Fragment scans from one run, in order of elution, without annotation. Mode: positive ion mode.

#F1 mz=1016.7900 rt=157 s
M/Z: 158.963, 174.937, 226.950, 242.924, 244.922, 288.920, 294.938, 310.912, 362.924, 378.898, 430.912, 431.916, 446.886, 498.899, 514.873, 566.887, 582.859, 634.875, 650.848, 702.862, 703.869, 718.832, 770.850, 771.852, 786.820, 838.837, 854.809, 906.826
RA: 28, 13, 100, 57, 5, 7, 6, 5, 41, 20, 69, 6, 23, 32, 11, 45, 14, 34, 12, 46, 5, 13, 35, 5, 10, 22, 6, 12

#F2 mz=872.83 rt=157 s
M/Z: 158.963, 226.950, 227.954, 242.924, 244.922, 258.898, 260.898, 294.937, 310.910, 362.924, 363.928, 378.898, 394.871, 430.911, 431.914, 432.916, 446.886, 462.856, 498.899, 499.903, 566.887, 567.891, 634.878, 635.880, 702.864, 703.869, 770.856, 838.834
RA: 26, 100, 4, 16, 2, 8, 2, 7, 2, 47, 3, 8, 5, 64, 5, 2, 5, 2, 26, 2, 28, 3, 17, 2, 16, 2, 7, 2

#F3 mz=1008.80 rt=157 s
M/Z: 158.963, 226.950, 227.954, 242.924, 244.921, 258.898, 294.938, 310.911, 362.924, 378.898, 394.871, 430.912, 431.914, 446.885, 462.859, 498.899, 566.887, 567.891, 634.876, 635.881, 702.863, 703.865, 770.852, 771.857, 838.840, 839.838, 906.819, 974.797
RA: 27, 100, 3, 19, 3, 8, 7, 4, 45, 15, 6, 61, 5, 12, 6, 26, 33, 4, 28, 3, 34, 5, 23, 3, 13, 3, 7, 4

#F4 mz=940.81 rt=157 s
M/Z: 158.963, 174.937, 226.950, 227.954, 242.924, 244.923, 258.898, 294.937, 310.911, 362.924, 363.926, 378.899, 380.898, 394.871, 430.912, 431.916, 446.885, 462.859, 498.899, 566.887, 567.892, 634.878, 635.882, 702.865, 703.871, 770.857, 838.827, 906.802
RA: 29, 3, 100, 4, 23, 3, 9, 7, 4, 48, 3, 13, 3, 6, 60, 4, 7, 4, 28, 31, 4, 23, 3, 26, 4, 14, 6, 3

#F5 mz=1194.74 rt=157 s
M/Z: 174.937, 226.950, 242.924, 294.938, 310.911, 362.924, 378.898, 430.911, 431.915, 446.885, 447.894, 498.899, 514.873, 515.882, 566.888, 582.865, 583.869, 634.882, 650.861, 702.869, 718.848, 770.854, 838.837, 906.822, 974.790, 986.722, 1054.712, 1122.696
RA: 10, 61, 59, 5, 10, 43, 63, 77, 5, 100, 11, 31, 39, 6, 26, 28, 7, 11, 12, 10, 7, 8, 7, 7, 6, 6, 7, 7

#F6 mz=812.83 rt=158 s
M/Z: 158.963, 174.937, 226.950, 227.954, 242.924, 294.937, 310.911, 362.924, 378.898, 430.911, 446.885, 458.800, 474.772, 498.899, 514.874, 542.758, 566.891, 578.799, 582.870, 634.892, 646.786, 702.865, 714.774, 716.774, 720.729, 782.760, 784.760, 788.717
RA: 53, 11, 100, 4, 40, 5, 4, 36, 15, 51, 17, 4, 6, 19, 5, 5, 16, 7, 4, 8, 16, 4, 21, 5, 8, 19, 4, 18

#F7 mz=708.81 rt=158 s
M/Z: 90.977, 158.963, 164.919, 226.951, 232.907, 242.925, 300.894, 301.896, 302.891, 368.881, 369.884, 370.880, 436.812, 436.868, 437.869, 504.858
RA: 10, 8, 3, 6, 21, 1, 100, 3, 2, 61, 3, 1, 1, 20, 1, 1

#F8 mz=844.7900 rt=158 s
M/Z: 90.977, 106.951, 122.925, 158.963, 164.920, 226.950, 232.907, 242.925, 300.894, 301.896, 302.892, 368.881, 369.881, 370.879, 436.868, 437.872, 438.867, 504.794, 504.855, 572.843
RA: 21, 2, 1, 17, 2, 16, 8, 2, 83, 3, 1, 100, 5, 3, 91, 5, 1, 1, 25, 3

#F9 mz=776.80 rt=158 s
M/Z: 90.977, 106.951, 122.924, 158.963, 164.919, 226.950, 232.907, 300.894, 301.896, 302.891, 368.881, 369.883, 370.877, 436.814, 436.868, 437.872, 438.866, 504.793, 504.855
RA: 18, 1, 1, 13, 2, 11, 14, 100, 3, 2, 91, 3, 2, 2, 53, 4, 1, 1, 8

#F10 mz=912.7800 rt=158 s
M/Z: 158.963, 164.919, 226.950, 232.907, 242.924, 300.894, 368.881, 369.883, 436.868, 437.871, 438.866, 504.796, 504.855, 505.858, 506.854, 572.845, 573.849, 574.838, 640.840, 646.788, 714.773, 782.765, 850.748
RA: 6, 2, 12, 5, 1, 23, 45, 2, 100, 6, 2, 4, 96, 7, 3, 42, 3, 1, 6, 2, 4, 5, 6

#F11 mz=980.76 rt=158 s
M/Z: 90.977, 106.951, 122.924, 158.963, 226.950, 232.906, 242.925, 300.893, 368.881, 369.884, 370.880, 436.868, 437.871, 438.866, 504.796, 504.855, 505.858, 572.847, 573.844, 640.833
RA: 21, 3, 5, 20, 23, 4, 2, 32, 60, 3, 1, 100, 5, 3, 4, 79, 5, 22, 3, 3

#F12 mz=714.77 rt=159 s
M/Z: 90.977, 92.039, 106.951, 158.963, 174.937, 226.950, 242.925, 306.850, 374.837, 375.838, 376.834, 436.867, 442.824, 443.828, 444.822, 504.855, 510.812, 511.814
RA: 22, 2, 8, 12, 4, 11, 4, 27, 100, 3, 5, 1, 93, 4, 4, 1, 21, 2

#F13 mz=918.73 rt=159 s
M/Z: 90.977, 92.046, 106.951, 122.924, 158.963, 174.937, 226.950, 242.924, 306.846, 374.837, 442.824, 443.828, 444.822, 510.812, 511.815, 512.811, 578.800, 579.802, 580.792, 646.795
RA: 26, 1, 6, 3, 24, 4, 25, 6, 4, 23, 68, 4, 3, 100, 5, 4, 39, 3, 1, 5

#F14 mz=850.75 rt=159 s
M/Z: 90.977, 106.951, 122.924, 158.963, 174.938, 226.951, 242.925, 304.893, 306.850, 374.837, 376.836, 442.824, 443.826, 444.822, 510.812, 511.813, 512.811, 578.800
RA: 34, 10, 4, 27, 5, 26, 7, 1, 10, 43, 2, 100, 4, 3, 88, 4, 3, 18

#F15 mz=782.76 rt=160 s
M/Z: 90.977, 92.040, 106.951, 122.924, 158.964, 174.937, 226.951, 242.924, 306.849, 374.837, 375.839, 376.834, 442.825, 443.825, 444.819, 504.858, 510.754, 510.812, 511.814, 512.808, 578.802
RA: 24, 2, 9, 3, 19, 5, 18, 6, 12, 69, 3, 2, 100, 4, 4, 2, 2, 45, 2, 2, 3

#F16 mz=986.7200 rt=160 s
M/Z: 90.977, 106.950, 122.924, 158.963, 174.937, 226.951, 242.924, 306.852, 374.836, 442.824, 443.828, 444.821, 510.812, 511.812, 512.811, 578.800, 579.804, 580.800, 646.787, 647.789, 714.778
RA: 25, 8, 7, 20, 5, 25, 9, 3, 13, 47, 2, 1, 100, 5, 4, 69, 4, 2, 22, 2, 2

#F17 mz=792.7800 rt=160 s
M/Z: 90.977, 106.951, 122.924, 158.963, 174.937, 180.894, 226.951, 232.907, 242.924, 248.881, 300.894, 316.868, 317.871, 318.864, 368.881, 384.855, 385.864, 386.852, 436.868, 452.784, 452.842, 453.845, 454.840, 504.855, 520.767, 520.830
RA: 12, 12, 8, 7, 5, 2, 6, 4, 5, 22, 25, 100, 2, 5, 23, 51, 3, 3, 14, 2, 29, 2, 2, 2, 1, 4

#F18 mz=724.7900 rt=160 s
M/Z: 90.977, 106.950, 122.924, 158.963, 174.938, 180.893, 226.951, 232.907, 242.924, 248.881, 250.877, 300.894, 316.868, 317.871, 318.866, 368.881, 384.855, 385.862, 386.851, 436.866, 452.783, 452.842
RA: 6, 7, 5, 3, 3, 4, 2, 5, 3, 35, 2, 25, 100, 3, 4, 17, 40, 2, 1, 6, 1, 14

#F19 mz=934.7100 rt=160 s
M/Z: 90.977, 92.039, 106.951, 122.924, 124.922, 158.963, 174.938, 190.911, 226.951, 242.925, 258.898, 322.824, 374.835, 390.811, 442.825, 458.798, 459.801, 460.796, 510.812, 511.812, 526.786, 527.790, 528.785, 578.800, 594.774, 595.781, 596.770, 662.756
RA: 20, 2, 19, 26, 5, 18, 11, 2, 13, 14, 4, 8, 9, 34, 26, 81, 4, 5, 37, 2, 100, 6, 6, 16, 30, 1, 2, 4

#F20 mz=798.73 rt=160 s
M/Z: 90.977, 106.951, 122.924, 124.922, 158.963, 174.938, 190.911, 226.951, 242.924, 255.978, 258.898, 306.849, 322.824, 324.820, 374.837, 390.811, 391.811, 392.811, 442.768, 442.825, 458.798, 459.802, 460.796, 510.812, 526.786, 527.791, 528.783, 594.773
RA: 12, 15, 21, 5, 12, 8, 3, 6, 7, 1, 1, 2, 22, 1, 20, 83, 1, 7, 1, 27, 100, 5, 6, 16, 39, 3, 2, 4

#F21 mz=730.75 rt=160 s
M/Z: 90.977, 106.950, 122.924, 124.922, 158.963, 174.937, 226.950, 242.924, 306.851, 322.824, 324.818, 374.837, 390.811, 391.812, 392.807, 442.825, 458.798, 459.802, 460.795, 510.812, 526.786
RA: 8, 9, 14, 3, 5, 3, 4, 5, 5, 35, 2, 22, 100, 4, 8, 22, 73, 3, 5, 4, 14

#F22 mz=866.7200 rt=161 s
M/Z: 90.977, 106.951, 122.924, 124.922, 158.963, 174.937, 190.910, 226.950, 242.924, 282.897, 306.850, 320.863, 322.824, 374.837, 390.811, 390.861, 392.810, 442.824, 444.823, 458.798, 459.803, 460.792, 510.812, 526.785, 527.788, 528.786, 578.803, 594.773
RA: 24, 22, 32, 4, 17, 12, 2, 12, 12, 1, 2, 1, 14, 12, 51, 2, 1, 27, 1, 100, 4, 7, 27, 69, 4, 5, 7, 11

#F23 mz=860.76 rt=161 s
M/Z: 90.977, 92.046, 106.950, 108.948, 122.924, 158.963, 174.938, 180.894, 226.951, 232.907, 242.924, 248.881, 300.894, 316.868, 317.871, 318.865, 368.881, 384.855, 385.862, 386.854, 436.868, 452.786, 452.842, 453.850, 454.840, 504.856, 520.769, 520.831
RA: 23, 2, 20, 2, 15, 17, 11, 3, 14, 3, 10, 19, 25, 100, 3, 5, 33, 74, 4, 3, 34, 3, 64, 5, 3, 8, 2, 16

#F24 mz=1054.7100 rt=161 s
M/Z: 158.960, 174.934, 226.950, 242.924, 306.848, 374.837, 442.824, 510.812, 511.811, 512.809, 578.800, 579.801, 580.796, 600.792, 646.788, 647.790, 648.787, 668.778, 714.777, 715.784, 736.770, 776.806, 782.769, 844.797, 850.751, 912.783, 986.729, 998.631
RA: 7, 2, 18, 6, 2, 4, 13, 48, 3, 2, 86, 6, 3, 2, 100, 8, 4, 3, 43, 4, 2, 2, 7, 2, 2, 2, 2, 3

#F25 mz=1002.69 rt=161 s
M/Z: 90.977, 92.047, 106.950, 122.924, 124.922, 158.963, 174.937, 226.951, 242.924, 258.898, 374.836, 390.811, 442.825, 458.798, 458.863, 459.803, 460.799, 510.812, 526.786, 527.792, 528.781, 548.777, 578.798, 594.774, 595.778, 596.770, 646.794, 662.764
RA: 28, 3, 23, 26, 2, 20, 13, 23, 18, 2, 6, 19, 22, 62, 2, 3, 2, 41, 100, 7, 6, 2, 30, 65, 5, 5, 9, 18

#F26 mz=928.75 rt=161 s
M/Z: 90.977, 106.951, 122.924, 158.963, 174.937, 226.950, 232.907, 242.924, 248.881, 300.894, 316.868, 318.865, 368.881, 384.855, 385.859, 436.868, 452.787, 452.842, 453.850, 454.840, 504.791, 504.855, 520.766, 520.832, 521.838, 588.741, 588.825, 590.713
RA: 41, 32, 19, 34, 14, 33, 3, 21, 15, 28, 95, 3, 45, 84, 5, 59, 4, 100, 10, 6, 3, 27, 7, 43, 6, 3, 3, 3

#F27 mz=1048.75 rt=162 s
M/Z: 90.977, 92.046, 106.950, 122.924, 124.922, 158.963, 164.920, 174.937, 190.912, 226.950, 232.908, 242.924, 300.894, 362.924, 368.881, 369.882, 436.868, 437.870, 504.794, 504.856, 505.859, 506.857, 572.849, 573.844, 640.755, 640.830, 708.754
RA: 19, 3, 8, 16, 1, 21, 1, 5, 1, 25, 2, 7, 21, 1, 39, 1, 100, 6, 9, 98, 6, 2, 46, 5, 4, 8, 1

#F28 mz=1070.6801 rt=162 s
M/Z: 90.977, 106.951, 122.924, 158.963, 174.937, 226.950, 242.924, 322.825, 374.841, 390.812, 439.139, 442.823, 458.798, 458.857, 510.812, 526.786, 527.795, 528.785, 578.801, 579.805, 594.774, 595.779, 600.794, 616.762, 646.791, 662.765, 663.765, 730.758
RA: 35, 34, 32, 32, 20, 34, 30, 3, 6, 12, 3, 18, 46, 4, 47, 100, 8, 6, 54, 3, 93, 11, 3, 6, 29, 53, 7, 3

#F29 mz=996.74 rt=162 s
M/Z: 90.977, 106.951, 122.924, 158.963, 174.937, 226.951, 242.924, 248.881, 300.894, 316.868, 368.880, 384.855, 436.868, 439.138, 452.782, 452.841, 453.851, 454.840, 504.790, 504.855, 520.765, 520.829, 521.838, 572.849, 586.750, 588.750, 588.817, 658.694
RA: 51, 35, 19, 50, 19, 49, 25, 6, 21, 52, 28, 57, 55, 6, 6, 100, 10, 5, 6, 39, 15, 58, 8, 12, 7, 10, 13, 7

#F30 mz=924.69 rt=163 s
M/Z: 90.977, 106.951, 122.924, 158.963, 174.938, 226.950, 242.924, 243.942, 244.923, 362.864, 362.924, 378.839, 378.898, 430.852, 430.909, 439.140, 446.827, 448.776, 514.812, 516.767, 538.760, 584.756, 585.756, 606.750, 628.745, 652.747, 674.741, 696.725
RA: 87, 38, 29, 59, 15, 100, 69, 4, 6, 8, 18, 14, 17, 10, 4, 27, 14, 4, 7, 53, 34, 97, 7, 58, 11, 29, 28, 7

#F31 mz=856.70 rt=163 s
M/Z: 90.977, 92.039, 106.951, 122.924, 158.963, 174.937, 226.950, 242.924, 243.943, 244.923, 362.864, 362.924, 378.840, 378.892, 379.910, 430.852, 439.141, 440.146, 446.824, 448.779, 488.781, 516.768, 538.760, 560.749, 584.757, 606.753, 628.740, 674.737
RA: 97, 12, 39, 33, 56, 20, 100, 79, 5, 9, 4, 13, 18, 14, 8, 9, 38, 9, 12, 16, 7, 77, 67, 16, 60, 57, 10, 4

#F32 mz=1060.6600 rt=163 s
M/Z: 90.977, 92.047, 106.950, 122.924, 158.963, 174.938, 226.950, 242.924, 362.924, 378.897, 430.909, 439.139, 440.140, 446.826, 498.836, 516.765, 538.758, 584.753, 606.750, 628.737, 652.746, 653.747, 674.741, 675.740, 696.739, 720.740, 742.731, 764.723
RA: 33, 6, 27, 31, 32, 7, 46, 23, 7, 5, 5, 54, 6, 5, 5, 22, 11, 85, 54, 5, 80, 5, 100, 6, 21, 35, 44, 25

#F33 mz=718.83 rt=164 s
M/Z: 90.977, 92.047, 106.951, 122.924, 158.963, 164.919, 174.937, 226.951, 242.924, 243.940, 310.850, 362.864, 376.836, 378.837, 378.900, 422.844, 430.849, 439.140, 444.823, 446.824, 448.782, 468.816, 488.788, 516.770, 538.761, 603.051, 606.691, 625.036
RA: 50, 6, 21, 4, 29, 3, 9, 64, 100, 8, 7, 12, 6, 30, 7, 4, 4, 35, 8, 6, 16, 4, 14, 29, 51, 7, 4, 10

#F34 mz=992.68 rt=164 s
M/Z: 90.977, 92.047, 106.951, 122.924, 158.963, 226.951, 242.924, 362.924, 378.898, 430.851, 437.201, 439.140, 440.143, 446.826, 498.837, 514.810, 516.765, 538.760, 584.758, 585.756, 606.750, 608.747, 628.737, 652.747, 674.739, 696.735, 742.720, 764.715
RA: 29, 7, 17, 26, 24, 41, 27, 5, 7, 6, 7, 100, 18, 18, 6, 7, 23, 29, 88, 5, 79, 4, 22, 50, 84, 40, 14, 8

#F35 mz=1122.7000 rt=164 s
M/Z: 92.046, 106.951, 122.924, 139.914, 226.950, 437.199, 439.140, 440.141, 442.826, 510.811, 532.802, 578.803, 600.794, 612.709, 646.785, 668.792, 686.671, 714.687, 736.690, 736.765, 749.048, 758.691, 760.091, 812.603, 824.631, 830.622, 852.594, 951.804
RA: 9, 4, 15, 6, 5, 5, 100, 9, 5, 26, 17, 47, 27, 6, 30, 32, 6, 5, 5, 5, 5, 7, 5, 5, 5, 6, 5, 4

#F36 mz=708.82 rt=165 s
M/Z: 90.977, 106.950, 164.920, 232.907, 300.860, 300.894, 302.893, 306.851, 322.885, 368.825, 368.881, 390.812, 390.873, 436.807, 436.868, 439.140, 440.144, 458.799, 458.860, 460.849, 480.790, 498.796, 504.792, 526.783, 526.947, 532.783, 548.763, 590.712
RA: 10, 3, 11, 20, 4, 100, 3, 4, 52, 4, 60, 10, 17, 22, 21, 23, 3, 34, 13, 3, 4, 7, 9, 11, 3, 7, 8, 3

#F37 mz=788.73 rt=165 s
M/Z: 90.977, 164.918, 164.931, 226.950, 242.924, 254.897, 266.865, 277.088, 284.879, 363.035, 365.103, 439.141, 440.144, 441.150, 448.787, 488.788, 516.767, 527.156, 538.761, 550.742, 560.752, 590.725, 606.674, 606.761, 612.716, 628.677, 630.712, 632.696
RA: 18, 28, 6, 14, 14, 6, 8, 8, 57, 5, 7, 100, 15, 6, 6, 6, 18, 6, 65, 12, 41, 19, 9, 6, 7, 37, 15, 6

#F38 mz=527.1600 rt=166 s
M/Z: 164.917, 164.930, 254.898, 306.855, 308.848, 318.854, 322.825, 322.880, 324.821, 328.843, 344.816, 346.814, 347.092, 362.830, 364.851, 365.105, 366.836, 374.837, 388.818, 390.811, 396.831, 410.802, 412.805, 428.801, 462.800, 498.745, 525.140, 527.156
RA: 3, 2, 3, 18, 5, 2, 26, 3, 4, 8, 14, 2, 3, 4, 2, 5, 3, 2, 3, 5, 3, 2, 9, 3, 5, 2, 3, 100

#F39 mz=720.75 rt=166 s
M/Z: 90.977, 164.919, 226.950, 242.924, 306.852, 363.030, 378.837, 404.837, 408.806, 426.809, 439.140, 440.144, 442.779, 448.783, 470.780, 488.785, 506.781, 510.778, 516.771, 522.748, 538.763, 540.755, 553.018, 560.753, 590.724, 601.188, 606.687, 628.683
RA: 17, 22, 27, 17, 52, 13, 7, 7, 17, 94, 98, 19, 18, 33, 21, 54, 8, 8, 25, 7, 100, 16, 12, 40, 7, 24, 24, 42

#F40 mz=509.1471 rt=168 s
M/Z: 164.920, 164.930, 180.894, 203.052, 277.088, 288.859, 306.849, 310.823, 322.831, 328.844, 329.083, 330.086, 346.858, 348.953, 368.843, 374.837, 388.840, 396.832, 406.854, 413.007, 439.140, 440.143, 441.145, 442.773, 446.765, 464.766, 482.771, 509.145
RA: 6, 4, 2, 3, 2, 2, 20, 2, 3, 25, 22, 3, 4, 1, 1, 3, 2, 11, 2, 5, 17, 6, 2, 2, 6, 6, 6, 100

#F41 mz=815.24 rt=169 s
M/Z: 142.948, 164.931, 203.052, 207.024, 219.026, 225.033, 262.905, 277.088, 278.092, 284.879, 300.853, 306.860, 338.973, 363.033, 365.102, 379.005, 382.864, 404.839, 426.822, 436.777, 438.926, 439.142, 509.144, 510.154, 590.741, 618.913, 635.175, 815.240
RA: 5, 3, 100, 17, 5, 11, 8, 70, 4, 61, 11, 4, 10, 5, 7, 9, 33, 5, 13, 5, 5, 31, 29, 3, 9, 5, 12, 68

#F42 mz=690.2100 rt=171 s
M/Z: 145.049, 163.060, 164.919, 203.053, 206.044, 207.024, 225.033, 277.088, 284.871, 306.857, 310.823, 320.964, 328.842, 338.974, 348.957, 366.970, 391.021, 413.007, 413.082, 465.024, 490.895, 493.916, 494.905, 508.908, 510.889, 510.983, 527.156, 690.206
RA: 5, 5, 8, 11, 5, 10, 6, 42, 7, 38, 6, 7, 100, 17, 19, 23, 6, 58, 6, 6, 44, 7, 9, 27, 6, 23, 9, 40

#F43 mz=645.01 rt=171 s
M/Z: 164.918, 164.930, 206.046, 207.023, 225.033, 241.007, 266.870, 284.883, 286.873, 348.956, 366.966, 391.101, 409.068, 443.049, 446.924, 464.949, 465.036
RA: 13, 6, 1, 2, 5, 3, 8, 100, 1, 10, 14, 4, 1, 1, 2, 5, 1

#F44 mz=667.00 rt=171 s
M/Z: 85.029, 97.028, 127.038, 145.049, 163.059, 164.919, 164.930, 180.116, 203.051, 204.086, 206.045, 225.034, 277.089, 284.879, 288.860, 306.862, 344.987, 348.955, 359.027, 363.032, 365.104, 366.968, 388.949, 468.917, 470.888, 486.930, 507.914, 626.629
RA: 14, 2, 10, 22, 9, 4, 5, 1, 2, 2, 1, 1, 8, 2, 5, 100, 3, 2, 2, 2, 6, 1, 2, 10, 2, 11, 1, 1

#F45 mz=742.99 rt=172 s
M/Z: 80.972, 86.051, 164.920, 166.975, 203.052, 225.033, 262.883, 277.087, 284.869, 286.869, 306.856, 364.932, 366.965, 382.862, 382.935, 448.905, 526.976, 539.505, 544.987
RA: 1, 1, 7, 1, 6, 1, 2, 3, 100, 1, 2, 12, 3, 5, 58, 2, 2, 1, 2

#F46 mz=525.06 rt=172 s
M/Z: 164.920, 164.930, 166.916, 206.046, 207.023, 225.033, 265.027, 306.870, 326.980, 344.988, 345.989, 391.057, 393.034, 409.069, 411.039, 427.079, 429.049, 523.164
RA: 99, 100, 2, 1, 4, 22, 3, 3, 18, 31, 1, 2, 2, 3, 3, 2, 2, 2

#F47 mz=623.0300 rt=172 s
M/Z: 92.039, 142.938, 164.919, 166.916, 203.052, 206.045, 225.034, 262.884, 264.885, 306.850, 322.824, 326.978, 344.985, 345.988, 346.966, 348.955, 363.030, 365.102, 403.051, 407.019, 424.940, 425.032, 426.034, 426.928, 429.049, 442.776, 443.043, 444.047
RA: 4, 9, 100, 2, 4, 2, 6, 50, 1, 4, 2, 12, 42, 2, 2, 5, 4, 1, 2, 8, 2, 29, 4, 2, 2, 5, 14, 1

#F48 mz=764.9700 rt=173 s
M/Z: 81.886, 85.028, 92.039, 106.908, 145.049, 148.066, 163.059, 203.052, 262.766, 264.231, 277.088, 284.871, 306.851, 368.440, 382.941, 404.833, 404.923, 438.780, 486.925, 566.967, 755.672
RA: 6, 6, 10, 5, 41, 5, 9, 13, 6, 5, 10, 25, 100, 6, 7, 65, 31, 6, 7, 9, 7

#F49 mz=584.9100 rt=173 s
M/Z: 92.046, 127.039, 145.049, 163.059, 164.919, 164.931, 206.045, 225.033, 277.088, 284.868, 285.072, 303.085, 306.851, 329.083, 363.027, 364.926, 366.967, 369.063, 386.831, 388.056, 404.830, 404.918, 404.998, 406.068, 465.136, 465.563, 487.116, 527.155
RA: 12, 16, 8, 6, 19, 6, 7, 17, 16, 36, 5, 9, 100, 9, 5, 7, 5, 6, 16, 21, 9, 18, 29, 6, 25, 5, 7, 6

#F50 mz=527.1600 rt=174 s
M/Z: 85.076, 142.938, 164.920, 164.930, 166.916, 206.045, 207.023, 225.034, 243.278, 265.028, 277.089, 285.075, 288.995, 307.023, 310.978, 320.961, 344.985, 346.958, 347.096, 355.872, 365.105, 393.033, 411.038, 412.043, 426.736, 429.049, 525.136, 527.157
RA: 8, 3, 100, 45, 11, 8, 4, 20, 2, 2, 8, 3, 3, 2, 4, 2, 14, 3, 3, 2, 10, 10, 14, 3, 2, 9, 7, 96

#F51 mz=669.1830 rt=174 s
M/Z: 85.029, 90.956, 127.039, 145.049, 163.060, 164.920, 306.857, 308.857, 358.685, 359.027, 363.089, 613.505, 669.180
RA: 16, 6, 6, 60, 12, 32, 47, 8, 7, 12, 15, 8, 100

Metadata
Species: Nostoc punctiforme
Instrument: Q Exactive
Preparation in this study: Colonies and surrounding agar extracted; analysed by UPLC-MS on a Q Exactive.
Extract: agar surrounding colonies
Genotype: pks2 knockout
Strain: ATCC 29133 (PCC 73102)
Dataset: Nostoc punctiforme ATCC 29133
MassIVE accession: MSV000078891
